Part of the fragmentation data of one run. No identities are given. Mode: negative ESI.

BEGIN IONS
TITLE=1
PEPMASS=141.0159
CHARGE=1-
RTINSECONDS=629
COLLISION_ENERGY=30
70.3146 100
79.9646 89
84.1581 96
135.7666 94
END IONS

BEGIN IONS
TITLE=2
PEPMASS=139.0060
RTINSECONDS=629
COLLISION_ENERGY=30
96.9589 100
103.1906 5
118.2109 4
121.4873 5
139.0059 43
END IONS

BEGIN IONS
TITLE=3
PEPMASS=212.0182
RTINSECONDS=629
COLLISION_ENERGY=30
92.0494 30
134.0270 6
136.0426 22
141.0005 35
146.0965 46
148.1122 100
156.0117 21
END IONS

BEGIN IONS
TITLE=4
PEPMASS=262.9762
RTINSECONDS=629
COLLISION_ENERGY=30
90.0999 4
112.9846 100
116.1147 4
127.0003 35
130.8770 4
137.0613 4
166.8291 3
169.8514 4
245.0127 4
END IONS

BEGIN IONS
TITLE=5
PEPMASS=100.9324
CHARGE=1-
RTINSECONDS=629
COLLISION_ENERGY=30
99.9246 64
100.9120 1
100.9324 100
100.9664 1
END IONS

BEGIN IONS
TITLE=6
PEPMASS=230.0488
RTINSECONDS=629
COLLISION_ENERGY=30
74.1459 26
75.8189 21
124.3116 28
155.2590 23
172.5423 31
184.0435 81
199.2515 26
217.5752 100
END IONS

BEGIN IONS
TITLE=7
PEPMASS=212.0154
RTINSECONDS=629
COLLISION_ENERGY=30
92.0492 31
136.0426 21
141.0005 32
146.0966 43
148.1123 100
156.0118 19
END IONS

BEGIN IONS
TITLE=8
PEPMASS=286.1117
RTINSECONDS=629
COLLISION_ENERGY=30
93.0277 22
158.8206 19
184.0428 100
226.0890 26
233.2229 22
252.2317 18
END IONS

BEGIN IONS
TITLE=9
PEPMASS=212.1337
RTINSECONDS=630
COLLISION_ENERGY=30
92.0493 27
136.0427 22
141.0006 29
146.0966 42
148.1122 100
156.0119 17
END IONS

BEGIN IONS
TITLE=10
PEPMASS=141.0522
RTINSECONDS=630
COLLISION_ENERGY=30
77.8905 63
79.0880 74
80.0538 60
80.9331 66
81.9888 70
87.0204 71
91.9824 73
99.9873 87
103.1297 86
104.0023 100
106.8560 68
111.0855 83
122.9126 83
125.1042 77
130.8259 76
131.8326 86
END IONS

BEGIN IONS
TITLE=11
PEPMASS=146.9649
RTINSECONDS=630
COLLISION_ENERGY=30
77.0535 90
77.0590 83
84.9227 82
85.9920 83
87.0602 100
88.8844 85
91.0981 78
93.9642 83
100.8687 77
101.9496 73
111.0600 90
111.9382 80
113.0976 82
116.9008 74
123.9959 83
128.0877 82
132.0482 73
142.0405 96
END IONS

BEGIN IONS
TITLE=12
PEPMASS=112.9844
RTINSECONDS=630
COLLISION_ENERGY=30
84.3057 100
101.1672 87
END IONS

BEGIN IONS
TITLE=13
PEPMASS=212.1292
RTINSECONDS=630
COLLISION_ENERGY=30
92.0494 26
136.0429 20
141.0006 33
146.0966 42
148.1122 100
156.0115 20
END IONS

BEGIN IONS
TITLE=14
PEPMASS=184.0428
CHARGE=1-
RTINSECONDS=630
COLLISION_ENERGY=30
76.9687 6
94.9794 3
157.0514 1
166.0322 14
182.0272 2
184.0429 100
END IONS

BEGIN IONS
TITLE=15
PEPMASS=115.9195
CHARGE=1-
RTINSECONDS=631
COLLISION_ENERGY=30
70.9700 10
89.0135 54
99.9248 14
107.9750 11
111.0541 11
115.9197 100
END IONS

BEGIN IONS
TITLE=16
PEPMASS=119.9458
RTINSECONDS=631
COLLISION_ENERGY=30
73.6422 100
79.0566 87
END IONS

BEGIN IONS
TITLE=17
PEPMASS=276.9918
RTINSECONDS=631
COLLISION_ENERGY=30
84.9892 4
102.9561 3
112.9845 59
117.8618 3
127.0002 100
127.0364 4
141.0159 12
END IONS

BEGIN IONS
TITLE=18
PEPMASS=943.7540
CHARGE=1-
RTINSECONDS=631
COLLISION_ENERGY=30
110.5764 66
123.2452 72
157.7749 73
220.7231 100
305.3609 72
END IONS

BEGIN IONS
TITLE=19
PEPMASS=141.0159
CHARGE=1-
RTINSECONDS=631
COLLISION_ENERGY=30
73.0295 94
86.0789 100
END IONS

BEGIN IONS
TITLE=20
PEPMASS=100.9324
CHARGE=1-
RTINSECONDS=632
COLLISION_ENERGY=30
99.9246 70
100.9324 100
END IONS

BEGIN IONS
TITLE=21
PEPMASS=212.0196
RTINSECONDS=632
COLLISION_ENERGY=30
92.0494 30
134.0271 6
136.0428 23
141.0005 33
146.0965 44
148.1122 100
156.0114 22
END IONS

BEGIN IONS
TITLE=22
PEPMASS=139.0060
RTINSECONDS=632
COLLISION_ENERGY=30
88.7869 4
96.9589 100
139.0061 35
END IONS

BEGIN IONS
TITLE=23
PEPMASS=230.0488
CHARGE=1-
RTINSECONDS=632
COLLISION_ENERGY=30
76.4229 21
83.1582 21
184.0421 100
218.5138 43
END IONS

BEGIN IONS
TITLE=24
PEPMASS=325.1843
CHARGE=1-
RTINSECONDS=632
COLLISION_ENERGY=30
92.9263 1
104.0132 1
183.0121 2
188.9705 2
216.0880 2
325.1847 100
END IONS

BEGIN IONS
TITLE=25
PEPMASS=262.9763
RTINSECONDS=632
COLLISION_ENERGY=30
112.9844 100
127.0001 39
206.2406 3
218.2510 2
245.0121 5
END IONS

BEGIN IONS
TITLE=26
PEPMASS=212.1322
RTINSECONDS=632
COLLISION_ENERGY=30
92.0493 25
134.0270 5
136.0426 22
141.0005 26
146.0965 43
148.1122 100
156.0112 19
END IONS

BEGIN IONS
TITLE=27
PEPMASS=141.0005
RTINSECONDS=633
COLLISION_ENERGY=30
73.2318 90
101.1462 100
128.7503 81
END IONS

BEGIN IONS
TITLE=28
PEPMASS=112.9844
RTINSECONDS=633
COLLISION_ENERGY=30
72.7307 100
END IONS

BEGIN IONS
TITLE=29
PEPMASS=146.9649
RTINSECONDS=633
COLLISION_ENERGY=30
79.4642 93
111.2522 99
143.9846 100
END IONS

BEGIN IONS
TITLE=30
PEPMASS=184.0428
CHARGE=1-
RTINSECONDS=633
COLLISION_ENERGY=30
76.9688 6
94.9797 3
148.0218 1
164.0159 1
166.0321 13
182.0273 2
184.0429 100
END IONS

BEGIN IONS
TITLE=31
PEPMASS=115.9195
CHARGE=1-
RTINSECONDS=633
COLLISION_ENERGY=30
84.0952 5
89.0132 26
99.9246 23
115.9195 100
END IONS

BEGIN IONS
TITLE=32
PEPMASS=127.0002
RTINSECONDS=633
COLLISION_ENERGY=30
84.9898 100
89.7959 75
91.3320 75
101.7893 77
118.0063 70
END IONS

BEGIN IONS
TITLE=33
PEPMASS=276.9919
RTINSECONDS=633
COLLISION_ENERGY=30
88.9749 3
105.0667 3
112.9845 59
127.0002 100
127.0369 4
141.0157 4
214.9218 3
END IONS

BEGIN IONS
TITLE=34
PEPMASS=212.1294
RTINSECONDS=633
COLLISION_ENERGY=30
92.0494 33
134.0269 6
136.0426 24
141.0004 30
146.0965 48
148.1122 100
156.0117 23
END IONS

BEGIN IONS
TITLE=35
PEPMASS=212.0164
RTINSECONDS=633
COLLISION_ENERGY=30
92.0495 24
136.0427 19
141.0005 27
146.0966 37
148.1122 100
156.0114 22
212.0126 6
END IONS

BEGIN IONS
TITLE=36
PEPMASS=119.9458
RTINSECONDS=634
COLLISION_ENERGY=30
76.2365 100
END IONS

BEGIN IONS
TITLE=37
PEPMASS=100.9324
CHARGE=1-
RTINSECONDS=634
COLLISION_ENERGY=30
99.9246 74
100.9324 100
END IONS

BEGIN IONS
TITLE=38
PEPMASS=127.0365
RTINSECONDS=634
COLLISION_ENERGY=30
121.6652 100
END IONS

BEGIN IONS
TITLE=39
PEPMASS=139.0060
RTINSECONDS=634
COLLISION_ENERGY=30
93.6479 4
95.2204 4
96.9589 100
139.0058 33
END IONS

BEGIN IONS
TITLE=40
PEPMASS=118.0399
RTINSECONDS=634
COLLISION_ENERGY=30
80.9371 9
91.0291 40
118.0400 100
END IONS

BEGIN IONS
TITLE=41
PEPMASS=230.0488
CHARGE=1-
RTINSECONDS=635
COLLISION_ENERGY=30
74.8828 23
81.3947 28
154.5771 24
172.5972 31
184.0427 100
220.3667 27
END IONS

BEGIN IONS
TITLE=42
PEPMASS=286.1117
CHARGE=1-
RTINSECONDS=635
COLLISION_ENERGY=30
97.4551 16
107.8871 16
119.5868 16
144.3037 18
184.0432 100
END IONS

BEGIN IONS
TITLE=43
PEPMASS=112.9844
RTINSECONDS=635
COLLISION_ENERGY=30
84.9889 100
94.5537 66
END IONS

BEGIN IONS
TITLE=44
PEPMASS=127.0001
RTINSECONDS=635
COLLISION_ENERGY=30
86.1296 90
99.2200 100
104.2493 90
104.6882 88
125.3344 88
END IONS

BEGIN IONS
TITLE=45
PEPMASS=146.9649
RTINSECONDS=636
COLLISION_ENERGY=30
71.6775 90
96.4544 94
142.2908 100
END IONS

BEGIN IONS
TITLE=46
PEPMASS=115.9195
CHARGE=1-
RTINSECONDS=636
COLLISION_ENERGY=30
89.0130 34
99.9247 27
111.9025 7
115.9194 100
END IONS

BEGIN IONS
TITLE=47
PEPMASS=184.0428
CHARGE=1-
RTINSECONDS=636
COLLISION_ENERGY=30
76.9688 7
78.9842 1
94.9794 3
157.0518 1
164.0159 1
166.0323 14
182.0270 2
184.0429 100
END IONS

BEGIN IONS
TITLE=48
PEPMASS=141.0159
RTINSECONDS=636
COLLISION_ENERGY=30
70.0844 82
76.9661 74
83.9516 79
87.8964 72
89.9895 79
91.9193 91
109.0147 82
109.0288 100
111.0359 70
125.9934 78
END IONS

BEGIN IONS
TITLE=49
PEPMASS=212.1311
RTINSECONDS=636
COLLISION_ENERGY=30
92.0493 29
134.0273 6
136.0427 25
141.0005 31
146.0966 46
148.1122 100
156.0116 22
END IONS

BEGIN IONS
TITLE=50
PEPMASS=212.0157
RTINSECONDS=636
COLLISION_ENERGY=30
92.0494 28
134.0271 6
136.0427 21
141.0005 30
146.0965 46
148.1122 100
156.0116 20
END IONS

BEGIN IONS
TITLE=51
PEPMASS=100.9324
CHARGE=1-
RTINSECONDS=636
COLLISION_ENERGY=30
99.9246 79
100.9119 1
100.9324 100
END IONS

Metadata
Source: Homo sapiens
Instrument: Thermo Q Exactive HF hybrid Orbitrap
Study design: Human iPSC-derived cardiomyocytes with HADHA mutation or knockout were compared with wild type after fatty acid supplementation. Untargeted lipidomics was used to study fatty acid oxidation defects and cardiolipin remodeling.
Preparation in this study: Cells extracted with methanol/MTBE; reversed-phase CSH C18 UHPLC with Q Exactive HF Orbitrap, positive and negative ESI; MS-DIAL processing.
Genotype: HADHA mutant
Mass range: lowmz
Material: iPSC-derived cardiomyocytes
Treatment: fatty acid supplementation
Method: reversed phase C18, negative mode
Time: 12 days
Title: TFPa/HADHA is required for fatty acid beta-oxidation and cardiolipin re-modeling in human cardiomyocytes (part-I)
